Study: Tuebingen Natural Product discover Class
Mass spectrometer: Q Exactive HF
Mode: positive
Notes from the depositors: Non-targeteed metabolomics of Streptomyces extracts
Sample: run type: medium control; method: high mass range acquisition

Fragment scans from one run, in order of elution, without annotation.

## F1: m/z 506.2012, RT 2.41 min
57.0705 12
74.0969 100
271.0595 53

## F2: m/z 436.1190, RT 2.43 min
271.0597 35
272.0631 97
273.0654 73
274.0680 100

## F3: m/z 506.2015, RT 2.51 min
57.0705 10
74.0969 100
219.0168 15
219.0432 8
271.0596 50
303.3389 5

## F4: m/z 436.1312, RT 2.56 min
147.0438 18
148.0471 14
153.0181 35
154.0215 17
219.0196 6
272.0625 5
273.0752 40
274.0787 100

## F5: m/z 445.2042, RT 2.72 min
91.0579 17
132.9059 6
167.0555 11
218.9929 20
219.0190 11
303.3174 6
333.0786 41
345.9549 5
359.0270 13
365.3903 5
445.2039 100

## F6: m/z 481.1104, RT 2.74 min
277.0468 100
481.1094 38

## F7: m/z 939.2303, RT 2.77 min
218.9087 22
277.0468 64
303.3349 6
481.1098 100

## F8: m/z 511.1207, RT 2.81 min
219.0315 13
303.3242 6
307.0568 100
511.1181 31

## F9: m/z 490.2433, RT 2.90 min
52.0704 5
57.0707 11
74.0969 100
110.9803 4
219.0335 25
285.0753 17
286.0797 26

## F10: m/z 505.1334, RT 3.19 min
81.0562 5
219.0296 10
219.0555 18
278.7752 5
286.0468 14
301.0697 100
303.3286 10
360.2117 5
444.9636 5
446.6624 7

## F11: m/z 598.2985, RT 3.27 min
86.0967 12
124.9991 4
184.0732 100
303.3284 6

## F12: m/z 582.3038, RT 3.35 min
86.0968 11
124.9995 6
184.0731 100
219.0491 11

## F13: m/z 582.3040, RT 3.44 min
86.0969 14
93.9565 4
184.0732 100
219.0563 21
285.1434 5
303.3307 7
355.9351 4
552.4603 4

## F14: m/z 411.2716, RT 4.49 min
55.9711 6
65.0411 5
122.1049 7
303.3160 14
303.3521 11
411.2716 100

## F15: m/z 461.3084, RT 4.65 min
61.9998 2
78.8937 2
111.0480 2
151.8481 2
179.9682 2
201.9051 2
218.7564 10
277.7055 2
320.9689 2
415.1828 10
433.1925 15
461.3076 100

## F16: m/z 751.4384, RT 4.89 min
61.9439 5
74.0969 35
75.1001 6
219.0619 24
280.1389 5
303.3188 9
337.2329 10
338.2380 6
354.7617 5
384.7382 6
437.1930 100
438.7560 6
464.4824 6
559.2406 7

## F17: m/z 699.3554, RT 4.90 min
52.0049 3
67.9964 4
88.0207 3
218.8667 7
218.8922 20
303.3218 6
337.2352 5
385.1780 33
537.3039 32
580.9048 3
699.3557 100

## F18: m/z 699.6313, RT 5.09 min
58.0658 10
91.0546 27
240.2682 17
332.3307 100

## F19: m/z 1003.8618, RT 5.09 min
91.0546 32
240.2683 22
332.3306 100
333.3339 10

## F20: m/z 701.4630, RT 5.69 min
67.0018 5
86.0968 9
184.0735 38
185.0774 6
303.3309 12
319.2237 22
325.2712 100
351.7832 5
481.6990 5
701.4589 9

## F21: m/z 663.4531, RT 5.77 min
57.0705 25
327.0777 37
383.1402 48
439.2026 67
495.2651 100
551.3287 32
607.3876 8

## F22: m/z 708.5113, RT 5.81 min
55.0283 5
57.0705 18
184.0732 7
219.0591 15
325.2713 12
326.2731 12
327.0786 21
383.1405 41
439.2027 62
495.2656 100
551.3282 47
607.3909 24
663.4483 8

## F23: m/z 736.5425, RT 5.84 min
57.0705 13
74.0970 100
383.1397 5
439.2030 6
495.2654 10
551.3272 5

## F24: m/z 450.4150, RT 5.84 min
57.0705 4
74.0970 35
325.2708 100
370.3015 5

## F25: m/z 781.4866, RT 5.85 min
86.0972 16
125.0003 8
129.9840 4
142.9384 8
146.9819 9
184.0734 65
185.0771 9
196.8421 5
219.0486 19
303.3206 6
427.2096 100
466.4952 5

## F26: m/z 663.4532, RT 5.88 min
57.0705 24
327.0773 44
383.1400 53
439.2026 70
495.2651 100
551.3276 38
607.3911 9

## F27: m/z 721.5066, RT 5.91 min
89.9175 5
91.8990 4
106.0146 5
219.0395 24
255.0653 16
347.3701 4
721.5093 100

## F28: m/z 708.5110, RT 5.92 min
57.0705 17
219.0621 4
327.0772 19
383.1401 40
439.2026 57
495.2651 100
551.3276 56
607.3903 39
663.4528 9

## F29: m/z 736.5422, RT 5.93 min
57.0705 14
74.0969 100
383.1402 5
439.2028 7
495.2651 12
551.3275 6

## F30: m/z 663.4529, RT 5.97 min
55.0281 4
57.0705 27
327.0774 44
383.1400 55
439.2025 69
495.2649 100
551.3275 35
607.3903 8

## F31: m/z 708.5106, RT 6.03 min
57.0705 16
327.0776 21
383.1401 41
439.2027 60
495.2652 100
551.3277 55
607.3906 34
663.4515 7

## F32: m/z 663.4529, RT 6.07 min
57.0705 25
327.0775 42
383.1401 50
439.2026 64
495.2650 100
551.3276 39
607.3900 9

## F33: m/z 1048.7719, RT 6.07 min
219.0555 7
327.0786 23
383.1400 38
439.2026 60
495.2649 100
551.3278 51
607.3887 31
663.4495 7

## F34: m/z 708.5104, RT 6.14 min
57.0705 17
327.0774 24
383.1401 43
439.2027 62
495.2652 100
551.3277 57
607.3901 35
663.4534 9

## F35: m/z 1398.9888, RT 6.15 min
218.8855 10
218.9114 6
303.3321 5
327.0780 13
383.1402 31
439.2029 58
495.2650 100
551.3282 53
607.3896 55
663.4523 37

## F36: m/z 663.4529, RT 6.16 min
55.0281 4
57.0705 28
327.0775 47
383.1400 56
439.2025 72
495.2650 100
551.3276 37
607.3901 8

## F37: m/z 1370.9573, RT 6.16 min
218.7915 9
327.0775 12
383.1401 35
439.2032 64
495.2650 100
551.3276 61
607.3898 63
663.4523 40
708.4985 6

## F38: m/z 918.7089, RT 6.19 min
81.0705 4
303.3142 6
327.0773 17
383.1410 39
402.6693 4
439.2025 62
495.2651 100
551.3275 48
607.3967 21
663.4443 5

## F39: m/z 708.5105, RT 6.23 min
57.0705 15
327.0772 23
383.1398 42
439.2025 61
495.2650 100
551.3276 65
607.3905 37
663.4501 9

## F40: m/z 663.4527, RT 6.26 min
57.0705 30
251.0468 5
327.0775 52
383.1401 61
439.2027 74
495.2652 100
551.3279 37
607.3901 9
